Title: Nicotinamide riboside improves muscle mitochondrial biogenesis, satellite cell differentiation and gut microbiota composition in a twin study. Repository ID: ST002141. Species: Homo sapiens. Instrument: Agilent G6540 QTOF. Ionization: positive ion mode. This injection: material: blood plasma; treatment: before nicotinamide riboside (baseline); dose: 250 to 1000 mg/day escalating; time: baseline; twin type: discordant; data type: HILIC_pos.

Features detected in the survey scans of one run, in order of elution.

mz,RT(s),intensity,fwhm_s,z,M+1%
334.303,217,3.9e2,6,-,-
155.079,217,3.8e2,6,-,-
352.216,217,3.6e2,9,-,-
365.345,218,6.4e2,16,-,-
270.316,218,6.3e2,5,-,-
302.304,218,5.3e2,26,-,-
547.394,218,4.6e2,5,-,-
203.062,219,6.1e2,4,-,-
454.371,219,5.6e2,20,-,-
158.964,219,4.0e2,9,-,-
266.102,220,3.8e2,4,-,-
195.185,220,5.1e2,10,-,-
132.065,220,4.4e2,11,-,-
89.069,220,4.0e2,8,-,-
153.138,220,3.7e2,6,-,-
326.344,220,3.6e2,6,-,-
309.298,221,6.3e2,11,-,-
359.123,221,6.2e2,4,-,-
214.182,221,4.6e2,6,-,-
243.204,221,4.6e2,5,-,-
172.097,221,4.1e2,3,-,-
746.563,221,4.0e2,16,-,-
150.127,221,3.9e2,24,-,-
388.254,221,3.9e2,7,-,-
230.175,222,4.1e2,12,-,-
243.134,222,6.8e2,4,-,-
203.066,222,4.9e2,4,-,-
156.113,222,4.8e2,14,-,-
128.082,222,4.5e2,11,-,-
195.149,222,4.5e2,7,-,-
105.042,223,6.6e2,23,-,-
710.204,223,5.4e2,51,-,-
152.071,223,4.3e2,12,-,-
229.195,223,4.2e2,4,-,-
498.402,223,4.2e2,5,-,-
211.142,223,4.0e2,4,-,-
115.086,223,4.0e2,7,-,-
453.342,223,3.7e2,15,-,-
703.537,223,3.6e2,8,-,-
111.091,223,5.5e2,18,-,-
